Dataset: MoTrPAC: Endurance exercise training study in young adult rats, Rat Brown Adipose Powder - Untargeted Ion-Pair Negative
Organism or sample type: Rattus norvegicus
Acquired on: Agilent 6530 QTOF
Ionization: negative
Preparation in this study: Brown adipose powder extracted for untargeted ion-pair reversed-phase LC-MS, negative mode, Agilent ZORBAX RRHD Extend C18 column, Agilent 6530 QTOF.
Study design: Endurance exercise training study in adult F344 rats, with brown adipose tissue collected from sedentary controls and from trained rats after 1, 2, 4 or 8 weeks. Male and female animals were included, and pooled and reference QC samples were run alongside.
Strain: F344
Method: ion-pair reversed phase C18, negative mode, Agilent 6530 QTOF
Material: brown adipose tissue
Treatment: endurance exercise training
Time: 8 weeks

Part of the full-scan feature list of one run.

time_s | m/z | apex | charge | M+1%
914 | 386.195 | 4.1e3 | - | -
914 | 414.358 | 4.0e3 | - | -
914 | 1046.669 | 4.0e3 | - | -
914 | 648.250 | 3.9e3 | - | -
914 | 838.268 | 3.7e3 | - | -
914 | 1069.665 | 3.7e3 | 1 | 69
914 | 1067.648 | 3.4e3 | - | -
914 | 354.338 | 2.9e3 | - | -
914 | 623.325 | 2.8e3 | - | -
914 | 733.226 | 2.4e3 | - | -
914 | 417.333 | 2.4e3 | - | -
914 | 665.340 | 2.2e3 | - | -
914 | 352.245 | 2.1e3 | - | -
915 | 668.313 | 1.0e4 | 1 | 29
915 | 585.305 | 9.9e3 | 1 | 37
915 | 460.283 | 7.3e3 | - | -
915 | 753.292 | 5.4e3 | - | -
915 | 687.384 | 4.8e3 | 1 | 50
915 | 375.250 | 3.8e3 | - | -
915 | 662.369 | 3.2e3 | - | -
915 | 923.246 | 3.1e3 | - | -
915 | 158.119 | 2.8e3 | - | -
915 | 946.352 | 2.1e3 | - | -
916 | 1078.668 | 1.0e4 | 1 | 59
916 | 469.284 | 9.7e3 | - | -
916 | 973.626 | 7.3e3 | 1 | 50
916 | 513.310 | 7.2e3 | - | -
916 | 1041.632 | 4.9e3 | 1 | 72
916 | 914.608 | 4.9e3 | - | -
916 | 622.234 | 4.6e3 | - | -
916 | 796.549 | 4.4e3 | 1 | 80
916 | 1126.611 | 3.8e3 | 1 | 53
916 | 1163.647 | 3.5e3 | - | -
916 | 1022.664 | 2.7e3 | - | -
916 | 707.210 | 2.7e3 | - | -
916 | 312.253 | 2.6e3 | - | -
917 | 1032.589 | 8.1e3 | 1 | 63
917 | 534.282 | 8.1e3 | - | -
917 | 359.220 | 5.9e3 | - | -
917 | 601.363 | 4.7e3 | - | -
917 | 956.655 | 4.4e3 | - | -
917 | 515.274 | 3.8e3 | - | -
917 | 645.388 | 3.3e3 | - | -
917 | 905.564 | 3.2e3 | 1 | 40
917 | 953.681 | 3.1e3 | - | -
917 | 1117.567 | 3.1e3 | 1 | 48
917 | 419.223 | 2.5e3 | - | -
918 | 362.195 | 5.5e3 | 1 | 23
918 | 353.217 | 4.2e3 | - | -
918 | 143.991 | 4.1e3 | - | -
918 | 820.517 | 3.8e3 | 1 | 60
918 | 721.327 | 3.8e3 | - | -
918 | 718.353 | 3.4e3 | - | -
918 | 528.474 | 3.1e3 | - | -
918 | 689.415 | 2.9e3 | 1 | 46
918 | 385.270 | 2.6e3 | - | -
918 | 733.441 | 2.1e3 | - | -
919 | 1134.657 | 1.1e4 | 1 | 55
919 | 1131.680 | 8.4e3 | 1 | 49
919 | 455.411 | 5.1e3 | - | -
919 | 382.296 | 4.9e3 | 1 | 29
919 | 530.304 | 4.6e3 | - | -
919 | 437.291 | 4.3e3 | - | -
919 | 807.507 | 4.2e3 | 1 | 37
919 | 724.302 | 3.3e3 | 1 | 34
919 | 804.535 | 3.2e3 | 1 | 44
919 | 548.307 | 2.2e3 | - | -
920 | 409.236 | 1.2e4 | - | -
920 | 472.233 | 8.3e3 | 1 | 23
920 | 979.697 | 4.6e3 | 1 | 60
920 | 806.502 | 4.0e3 | - | -
920 | 904.568 | 2.2e3 | - | -
921 | 1004.337 | 1.1e4 | 1 | 46
921 | 502.375 | 1.1e4 | 1 | 29
921 | 487.340 | 5.7e3 | 1 | 39
921 | 982.671 | 5.6e3 | 1 | 48
921 | 299.259 | 4.7e3 | 1 | 22
921 | 424.343 | 3.9e3 | 1 | 39
921 | 381.247 | 3.7e3 | - | -
921 | 505.349 | 3.4e3 | - | -
921 | 1114.651 | 3.1e3 | 1 | 64
921 | 1063.677 | 2.8e3 | 1 | 88
921 | 608.354 | 2.8e3 | - | -
921 | 566.367 | 2.7e3 | - | -
921 | 313.177 | 2.3e3 | - | -
921 | 590.329 | 2.1e3 | - | -
922 | 568.348 | 7.5e3 | - | -
922 | 897.231 | 6.7e3 | - | -
922 | 1067.650 | 5.7e3 | 1 | 55
922 | 1094.649 | 4.3e3 | 1 | 62
922 | 704.298 | 3.5e3 | 1 | 31
922 | 1152.627 | 3.2e3 | - | -
922 | 401.267 | 2.8e3 | - | -
923 | 321.210 | 1.2e4 | - | -
923 | 485.283 | 8.8e3 | 1 | 31
923 | 569.347 | 5.1e3 | 1 | 55
923 | 547.323 | 2.6e3 | - | -
923 | 742.272 | 2.2e3 | - | -
924 | 1058.605 | 9.4e3 | 1 | 68
924 | 733.227 | 9.1e3 | 1 | 27
